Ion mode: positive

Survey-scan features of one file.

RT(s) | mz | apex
96 | 187.116 | 1.6e1
96 | 361.966 | 1.6e1
97 | 128.952 | 2.3e1
98 | 275.993 | 2.9e1
98 | 256.132 | 3.3e1
98 | 113.964 | 3.2e1
98 | 148.063 | 2.4e1
100 | 130.967 | 2.9e1
100 | 211.963 | 1.6e1
100 | 166.058 | 2.7e1
101 | 141.962 | 4.5e1
101 | 158.962 | 3.8e1
101 | 170.083 | 2.4e1
101 | 275.998 | 1.6e1
104 | 148.060 | 1.6e1
105 | 186.958 | 1.7e1
105 | 139.009 | 2.1e1
106 | 524.199 | 2.2e1
106 | 128.952 | 2.7e1
108 | 158.963 | 4.3e1
108 | 121.066 | 3.1e1
109 | 130.051 | 7.7e1
109 | 696.086 | 6.3e1
110 | 538.129 | 3.3e1
110 | 128.955 | 2.7e1
110 | 290.574 | 2.1e1
110 | 313.579 | 1.9e1
110 | 148.060 | 1.8e1
110 | 278.569 | 1.8e1
110 | 688.114 | 1.6e1
111 | 113.035 | 7.8e1
112 | 205.122 | 2.4e1
112 | 420.182 | 1.7e1
113 | 166.061 | 6.4e1
113 | 113.967 | 4.6e1
113 | 119.049 | 4.6e1
113 | 219.136 | 3.9e1
113 | 667.077 | 2.3e1
114 | 259.047 | 7.6e1
114 | 269.161 | 7.5e1
114 | 189.959 | 4.1e1
114 | 304.156 | 2.8e1
114 | 213.981 | 2.6e1
114 | 152.057 | 3.9e1
114 | 535.200 | 1.8e1
115 | 290.980 | 3.4e1
115 | 241.155 | 7.0e1
115 | 170.047 | 5.8e1
115 | 189.125 | 3.6e1
115 | 205.038 | 3.2e1
115 | 549.240 | 2.2e1
116 | 142.055 | 2.7e1
116 | 169.014 | 3.2e1
117 | 159.028 | 1.6e1
118 | 121.065 | 2.1e1
119 | 260.161 | 4.6e1
120 | 247.128 | 4.6e1
120 | 916.306 | 1.7e1
120 | 219.135 | 4.5e1
120 | 311.126 | 2.5e1
122 | 258.143 | 2.4e1
122 | 116.071 | 3.9e1
122 | 516.216 | 2.3e1
123 | 133.106 | 7.3e1
123 | 474.222 | 2.6e1
123 | 261.055 | 2.2e1
123 | 385.259 | 2.4e1
124 | 186.078 | 2.4e1
125 | 186.956 | 2.2e1
126 | 261.145 | 6.3e1
126 | 143.117 | 1.6e1
127 | 184.060 | 2.9e1
128 | 334.163 | 8.0e1
129 | 422.112 | 3.7e1
130 | 478.110 | 4.6e1
131 | 141.960 | 4.9e1
132 | 221.095 | 2.6e1
132 | 262.147 | 2.0e1
132 | 481.107 | 1.6e1
133 | 111.021 | 2.1e1
133 | 166.085 | 1.7e1
133 | 128.954 | 5.2e1
133 | 150.056 | 3.5e1
134 | 399.128 | 1.9e1
135 | 269.118 | 3.9e1
136 | 160.077 | 6.1e1
136 | 275.107 | 5.1e1
136 | 296.123 | 2.8e1
136 | 489.248 | 2.4e1
136 | 491.213 | 1.8e1
137 | 239.103 | 2.2e1
138 | 130.970 | 4.9e1
138 | 166.084 | 1.6e1
139 | 347.193 | 2.3e1
139 | 538.132 | 2.2e1
140 | 189.123 | 4.6e1
140 | 388.219 | 3.1e1
140 | 141.961 | 4.8e1
141 | 283.127 | 5.1e1
141 | 179.055 | 2.9e1
142 | 325.092 | 2.0e1
142 | 374.110 | 4.6e1
142 | 348.175 | 1.9e1
143 | 130.967 | 5.8e1
143 | 215.143 | 4.1e1
144 | 111.020 | 2.1e1
145 | 141.958 | 3.2e1
145 | 171.031 | 1.8e1
146 | 113.965 | 5.3e1
146 | 186.958 | 2.6e1
148 | 248.136 | 2.3e1
148 | 368.147 | 1.9e1
149 | 443.164 | 2.4e1
150 | 116.072 | 2.4e1
151 | 247.964 | 4.9e1
151 | 219.969 | 4.3e1
151 | 189.958 | 4.6e1
152 | 180.090 | 1.7e1
153 | 107.051 | 2.4e1
153 | 131.051 | 7.8e1
153 | 149.060 | 5.0e1
153 | 452.180 | 3.8e1
153 | 103.055 | 3.8e1
153 | 107.050 | 3.0e1
153 | 534.213 | 2.4e1
154 | 745.379 | 3.9e1
154 | 111.984 | 1.8e1
155 | 137.060 | 7.2e1
155 | 288.197 | 2.0e1
156 | 311.125 | 6.6e1
156 | 434.163 | 6.0e1
156 | 338.104 | 4.4e1
157 | 141.961 | 3.8e1
158 | 295.132 | 3.7e1
158 | 332.185 | 3.2e1
158 | 317.189 | 2.8e1
158 | 215.136 | 1.6e1
159 | 137.024 | 3.9e1
159 | 318.185 | 3.6e1
159 | 203.141 | 8.2e1
159 | 155.036 | 6.3e1
159 | 157.134 | 2.4e1
160 | 217.110 | 5.9e1
160 | 249.133 | 4.7e1
160 | 261.043 | 4.6e1
160 | 171.066 | 2.6e1
160 | 132.101 | 1.8e1
160 | 355.099 | 3.5e1
162 | 233.150 | 3.6e1
162 | 441.148 | 3.2e1
163 | 404.153 | 8.0e1
163 | 422.159 | 3.5e1
163 | 202.112 | 4.1e1
163 | 360.213 | 2.3e1
164 | 331.200 | 2.3e1
165 | 279.134 | 6.0e1
166 | 158.082 | 2.4e1
167 | 308.092 | 7.3e1
167 | 159.030 | 5.2e1
167 | 331.001 | 4.5e1
167 | 274.183 | 2.5e1
168 | 111.021 | 2.4e1
168 | 120.085 | 1.6e1
168 | 449.237 | 2.1e1
171 | 254.086 | 1.8e1
171 | 132.103 | 3.8e1
172 | 189.125 | 5.7e1
172 | 143.118 | 2.1e1
174 | 128.953 | 5.1e1
174 | 235.146 | 4.4e1
175 | 247.128 | 3.6e1
176 | 229.156 | 4.6e1
176 | 328.201 | 2.0e1
176 | 154.993 | 1.8e1
177 | 130.968 | 6.2e1
177 | 318.164 | 1.9e1
178 | 114.969 | 1.7e1
178 | 213.162 | 1.8e1
180 | 169.978 | 1.8e1
181 | 787.197 | 2.0e1
182 | 141.961 | 3.7e1
182 | 111.021 | 3.1e1
184 | 470.153 | 1.8e1
185 | 450.147 | 2.6e1
186 | 236.148 | 1.8e1
186 | 406.062 | 2.5e1
186 | 116.070 | 1.7e1
187 | 379.140 | 3.4e1
187 | 348.182 | 1.8e1
189 | 886.216 | 5.1e1
189 | 141.960 | 3.5e1
189 | 111.021 | 3.0e1
191 | 223.109 | 4.9e1
192 | 209.099 | 2.2e1
194 | 483.046 | 7.9e1
194 | 267.134 | 6.3e1
194 | 140.048 | 3.3e1
194 | 231.060 | 2.3e1
194 | 787.187 | 4.3e1
195 | 115.074 | 2.0e1
196 | 342.214 | 1.6e1
198 | 374.230 | 4.3e1
199 | 419.117 | 3.9e1
199 | 205.096 | 2.6e1
199 | 441.104 | 7.3e1
199 | 169.050 | 2.4e1
200 | 186.959 | 3.7e1
200 | 171.067 | 3.5e1
200 | 625.141 | 1.9e1
201 | 209.152 | 3.2e1
202 | 599.160 | 3.8e1
202 | 581.158 | 2.9e1
203 | 347.132 | 4.5e1
204 | 551.920 | 4.3e1
205 | 339.115 | 2.9e1
205 | 295.173 | 2.5e1
206 | 444.205 | 2.1e1
208 | 186.960 | 3.1e1
208 | 693.082 | 5.4e1
209 | 279.141 | 5.6e1
210 | 374.235 | 4.2e1
210 | 111.987 | 1.7e1
211 | 186.957 | 2.1e1
212 | 141.958 | 2.9e1
212 | 111.018 | 2.6e1
212 | 113.964 | 4.2e1
213 | 457.107 | 7.1e1
213 | 117.091 | 3.8e1
213 | 127.075 | 3.6e1
213 | 417.240 | 2.3e1
214 | 279.139 | 7.4e1
214 | 594.802 | 4.5e1
214 | 162.022 | 1.8e1
215 | 293.117 | 4.5e1
215 | 377.184 | 2.8e1
216 | 634.062 | 5.5e1
216 | 582.672 | 3.3e1
217 | 608.107 | 5.6e1
217 | 597.147 | 3.2e1
217 | 338.545 | 2.7e1
217 | 481.114 | 2.0e1
218 | 130.158 | 4.1e1
218 | 186.965 | 2.5e1
218 | 501.125 | 2.0e1
219 | 391.098 | 3.0e1
220 | 444.216 | 3.2e1
220 | 111.984 | 1.6e1
220 | 449.107 | 3.8e1
221 | 111.020 | 3.0e1
221 | 393.155 | 2.0e1
222 | 113.966 | 5.5e1
222 | 147.044 | 4.9e1
222 | 263.147 | 2.6e1
223 | 743.205 | 8.0e1
223 | 402.175 | 2.6e1
223 | 743.211 | 7.1e1
223 | 243.048 | 6.3e1
224 | 437.204 | 7.0e1
224 | 113.965 | 5.5e1
224 | 461.250 | 1.6e1
225 | 128.953 | 5.4e1
226 | 141.960 | 3.6e1
226 | 245.186 | 4.1e1
226 | 451.145 | 2.7e1
227 | 634.066 | 7.5e1
227 | 635.080 | 6.4e1
227 | 461.112 | 2.6e1
227 | 609.613 | 2.5e1
228 | 1795.382 | 7.2e1
228 | 581.719 | 6.7e1
228 | 675.093 | 3.3e1
228 | 1797.384 | 2.6e1
228 | 1774.452 | 2.4e1
228 | 407.172 | 2.1e1
228 | 1200.255 | 1.8e1
228 | 583.994 | 6.6e1
228 | 681.071 | 5.1e1
228 | 619.113 | 3.1e1
228 | 598.146 | 2.4e1
228 | 924.129 | 1.9e1
228 | 607.106 | 1.8e1
230 | 186.961 | 3.2e1
231 | 338.548 | 3.6e1
231 | 597.155 | 4.3e1
231 | 318.032 | 1.9e1
232 | 406.165 | 8.0e1
232 | 1199.233 | 5.4e1
232 | 207.140 | 5.3e1
232 | 1167.297 | 4.5e1
232 | 1726.465 | 4.4e1
232 | 302.208 | 2.6e1
232 | 1763.370 | 2.3e1
233 | 1182.226 | 7.8e1
233 | 592.114 | 6.0e1
233 | 1151.286 | 6.2e1
233 | 618.082 | 4.7e1
233 | 549.150 | 2.8e1
233 | 851.159 | 2.7e1
234 | 603.121 | 5.1e1
235 | 442.134 | 4.2e1
235 | 524.163 | 4.4e1
235 | 615.634 | 2.8e1
235 | 141.964 | 2.6e1
235 | 1175.315 | 2.3e1
236 | 333.043 | 2.7e1
237 | 459.188 | 7.1e1
238 | 640.271 | 7.0e1
238 | 186.962 | 2.7e1
238 | 351.154 | 2.5e1
239 | 111.981 | 1.7e1
239 | 141.961 | 3.3e1
240 | 435.973 | 7.7e1
240 | 432.007 | 4.8e1
240 | 479.963 | 2.0e1
240 | 583.169 | 2.4e1
241 | 353.055 | 6.1e1
241 | 130.968 | 5.5e1
241 | 209.160 | 3.3e1
242 | 263.140 | 2.7e1
242 | 660.803 | 2.2e1
242 | 272.113 | 7.0e1
242 | 416.231 | 3.2e1
243 | 588.145 | 7.3e1
243 | 603.115 | 3.5e1
243 | 955.120 | 3.2e1
243 | 310.038 | 1.7e1
243 | 592.116 | 7.2e1
243 | 618.071 | 6.6e1
243 | 1185.231 | 6.1e1
243 | 664.078 | 5.8e1
243 | 591.610 | 4.5e1
243 | 1187.238 | 3.2e1
243 | 330.552 | 2.3e1
243 | 666.083 | 2.0e1
243 | 1167.258 | 1.8e1
244 | 1715.470 | 5.6e1
244 | 452.230 | 5.0e1
244 | 529.140 | 3.8e1
244 | 445.115 | 5.9e1
244 | 1863.499 | 3.3e1
245 | 1520.282 | 6.7e1
245 | 1524.302 | 1.7e1
245 | 1294.214 | 7.7e1
245 | 1295.193 | 6.6e1
245 | 434.014 | 5.9e1
246 | 731.050 | 7.6e1
246 | 925.208 | 7.4e1
246 | 304.165 | 5.4e1
246 | 1068.119 | 3.9e1
246 | 478.564 | 3.0e1
246 | 960.151 | 1.9e1
247 | 437.988 | 7.8e1
247 | 322.180 | 5.3e1
247 | 592.260 | 2.2e1
247 | 448.102 | 7.6e1
247 | 431.098 | 6.1e1
247 | 151.039 | 5.3e1
248 | 1066.176 | 1.8e1
248 | 691.317 | 1.8e1
249 | 589.272 | 1.6e1
249 | 619.073 | 7.4e1
249 | 593.119 | 5.1e1
249 | 330.549 | 3.5e1
249 | 445.119 | 3.5e1
250 | 567.517 | 7.8e1
250 | 592.109 | 7.0e1
250 | 664.070 | 6.8e1
250 | 568.297 | 6.5e1
250 | 567.013 | 5.3e1
250 | 1131.320 | 4.7e1
250 | 603.110 | 4.5e1
250 | 1748.383 | 3.9e1
250 | 659.096 | 3.6e1
250 | 529.136 | 2.9e1
250 | 642.282 | 2.5e1
250 | 1182.701 | 1.6e1
250 | 1184.248 | 7.4e1
250 | 303.148 | 5.5e1
250 | 1746.369 | 5.1e1
250 | 665.078 | 4.9e1
250 | 618.567 | 1.7e1
251 | 551.144 | 2.7e1
251 | 901.172 | 2.4e1
251 | 181.051 | 7.6e1
252 | 155.073 | 2.1e1
253 | 158.964 | 7.9e1
253 | 1181.309 | 2.8e1
253 | 667.090 | 1.9e1
253 | 757.217 | 3.6e1
253 | 607.117 | 2.5e1
254 | 655.190 | 3.9e1
254 | 177.057 | 3.5e1
254 | 757.229 | 3.5e1
254 | 592.254 | 2.4e1
255 | 610.267 | 7.0e1
256 | 186.957 | 2.8e1
256 | 337.051 | 1.7e1
257 | 1246.275 | 2.3e1
257 | 1190.338 | 2.5e1
257 | 738.094 | 2.4e1
